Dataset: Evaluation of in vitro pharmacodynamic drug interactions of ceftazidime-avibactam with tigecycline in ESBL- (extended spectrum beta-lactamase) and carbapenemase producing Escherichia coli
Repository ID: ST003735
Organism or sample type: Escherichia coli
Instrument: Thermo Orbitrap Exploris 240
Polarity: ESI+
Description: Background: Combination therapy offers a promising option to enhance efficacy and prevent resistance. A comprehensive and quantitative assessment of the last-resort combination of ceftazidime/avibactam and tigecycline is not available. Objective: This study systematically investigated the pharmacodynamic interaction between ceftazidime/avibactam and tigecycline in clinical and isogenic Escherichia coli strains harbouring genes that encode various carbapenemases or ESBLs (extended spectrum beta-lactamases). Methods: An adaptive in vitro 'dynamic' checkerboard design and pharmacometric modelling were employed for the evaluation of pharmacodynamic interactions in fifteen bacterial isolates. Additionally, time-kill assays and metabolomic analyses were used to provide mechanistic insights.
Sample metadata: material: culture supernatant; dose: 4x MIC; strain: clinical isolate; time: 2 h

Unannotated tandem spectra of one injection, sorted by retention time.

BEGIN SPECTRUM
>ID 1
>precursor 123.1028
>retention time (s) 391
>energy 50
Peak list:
pk 59.0677 18
pk 76.0940 100
pk 78.0540 4
pk 82.0874 4
pk 105.0744 6
END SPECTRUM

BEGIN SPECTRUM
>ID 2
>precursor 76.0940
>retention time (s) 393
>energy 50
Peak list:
pk 40.8825 2
pk 42.0329 2
pk 42.7034 2
pk 43.6569 2
pk 52.4590 2
pk 58.0651 2
pk 59.0676 100
pk 60.0674 12
pk 70.8895 2
pk 71.5424 2
pk 76.0941 92
END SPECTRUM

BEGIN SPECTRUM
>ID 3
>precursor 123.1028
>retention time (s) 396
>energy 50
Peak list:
pk 57.0528 4
pk 58.0371 2
pk 59.0675 16
pk 76.0940 100
pk 105.0738 3
pk 123.1028 3
END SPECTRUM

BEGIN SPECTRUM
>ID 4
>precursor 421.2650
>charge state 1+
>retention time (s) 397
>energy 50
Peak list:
pk 67.9706 100
pk 70.0648 85
pk 92.0333 88
pk 129.0513 84
END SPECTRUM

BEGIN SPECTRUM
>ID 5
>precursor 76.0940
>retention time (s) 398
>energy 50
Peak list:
pk 42.0330 2
pk 57.0519 2
pk 58.0650 2
pk 59.0675 100
pk 60.0672 12
pk 76.0941 83
END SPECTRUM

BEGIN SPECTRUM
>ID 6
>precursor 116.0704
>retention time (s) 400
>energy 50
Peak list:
pk 70.0650 100
pk 116.0705 20
END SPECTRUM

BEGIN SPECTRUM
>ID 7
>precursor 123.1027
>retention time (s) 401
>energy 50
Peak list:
pk 52.0310 1
pk 57.0527 2
pk 59.0675 18
pk 76.0940 100
pk 105.0743 3
pk 111.0090 1
pk 123.1022 2
END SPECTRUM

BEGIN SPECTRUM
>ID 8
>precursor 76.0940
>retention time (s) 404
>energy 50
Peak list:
pk 42.0329 1
pk 46.0560 1
pk 57.0518 1
pk 58.0650 2
pk 59.0675 100
pk 60.0672 16
pk 76.0940 80
END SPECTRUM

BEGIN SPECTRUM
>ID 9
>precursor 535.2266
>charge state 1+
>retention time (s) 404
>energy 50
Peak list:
pk 128.9165 13
pk 142.8329 14
pk 464.1907 17
pk 535.2231 100
END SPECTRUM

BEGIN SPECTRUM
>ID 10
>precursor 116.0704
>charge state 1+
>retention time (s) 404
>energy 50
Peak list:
pk 70.0650 100
pk 116.0704 22
END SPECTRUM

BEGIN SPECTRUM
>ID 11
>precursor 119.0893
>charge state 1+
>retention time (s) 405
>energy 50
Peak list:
pk 74.0784 100
pk 91.0541 2
pk 93.0702 1
pk 94.0725 1
pk 103.0541 1
pk 104.0572 6
END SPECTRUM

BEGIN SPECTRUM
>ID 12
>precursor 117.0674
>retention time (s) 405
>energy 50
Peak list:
pk 70.0650 27
pk 71.0683 100
pk 72.0805 2
END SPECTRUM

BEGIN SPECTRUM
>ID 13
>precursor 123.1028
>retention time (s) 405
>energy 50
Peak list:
pk 59.0676 17
pk 76.0940 100
pk 89.9742 3
pk 90.0376 3
END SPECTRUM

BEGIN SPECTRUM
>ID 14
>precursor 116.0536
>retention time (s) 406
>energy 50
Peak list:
pk 70.0650 100
END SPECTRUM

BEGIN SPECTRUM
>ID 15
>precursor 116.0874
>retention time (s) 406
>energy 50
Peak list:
pk 70.0650 100
END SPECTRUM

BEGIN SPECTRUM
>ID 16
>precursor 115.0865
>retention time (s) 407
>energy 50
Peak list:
pk 70.0650 100
pk 115.0864 1
END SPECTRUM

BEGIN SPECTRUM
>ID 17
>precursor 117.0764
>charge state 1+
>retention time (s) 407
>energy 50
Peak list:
pk 70.0650 28
pk 71.0682 100
pk 72.0806 1
pk 117.0740 26
END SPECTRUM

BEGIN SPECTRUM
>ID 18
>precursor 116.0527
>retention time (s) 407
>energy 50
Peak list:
pk 70.0650 100
END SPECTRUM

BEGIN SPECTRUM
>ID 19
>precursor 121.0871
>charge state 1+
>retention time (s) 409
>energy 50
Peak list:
pk 74.0784 100
pk 104.0577 2
pk 121.0871 19
END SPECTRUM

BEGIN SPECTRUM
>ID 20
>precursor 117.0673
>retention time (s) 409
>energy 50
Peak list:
pk 70.0650 31
pk 71.0683 100
END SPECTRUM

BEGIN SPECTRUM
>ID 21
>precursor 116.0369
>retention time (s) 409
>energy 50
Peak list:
pk 70.0650 100
END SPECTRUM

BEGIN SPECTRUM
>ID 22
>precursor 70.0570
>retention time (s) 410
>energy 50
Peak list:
pk 41.0385 64
pk 43.0542 100
pk 68.0494 96
END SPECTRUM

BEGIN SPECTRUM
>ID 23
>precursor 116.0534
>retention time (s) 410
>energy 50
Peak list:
pk 70.0650 100
END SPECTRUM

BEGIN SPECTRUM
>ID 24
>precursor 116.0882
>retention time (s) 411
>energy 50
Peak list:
pk 70.0650 100
END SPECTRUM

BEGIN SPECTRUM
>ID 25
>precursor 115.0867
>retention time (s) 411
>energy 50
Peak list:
pk 70.0650 100
END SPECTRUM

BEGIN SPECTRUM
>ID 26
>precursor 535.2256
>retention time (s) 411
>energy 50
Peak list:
pk 83.4829 20
pk 94.6114 19
pk 228.3110 17
pk 228.4061 100
pk 228.4525 46
pk 228.4997 21
pk 535.2267 59
END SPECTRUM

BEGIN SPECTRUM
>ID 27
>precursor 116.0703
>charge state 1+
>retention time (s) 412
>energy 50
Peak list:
pk 70.0650 100
pk 116.0704 23
END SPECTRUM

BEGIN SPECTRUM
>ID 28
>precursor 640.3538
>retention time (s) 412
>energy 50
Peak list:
pk 72.0810 21
pk 73.5679 18
pk 86.0964 51
pk 106.7340 18
pk 196.5218 23
pk 225.0832 20
pk 228.3974 34
pk 228.4277 100
pk 249.5978 20
END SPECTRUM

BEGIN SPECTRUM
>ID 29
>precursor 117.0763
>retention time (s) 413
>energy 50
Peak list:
pk 70.0650 30
pk 71.0683 100
pk 117.0740 25
END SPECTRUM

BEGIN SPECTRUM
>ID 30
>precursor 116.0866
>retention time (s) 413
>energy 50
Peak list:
pk 70.0650 100
END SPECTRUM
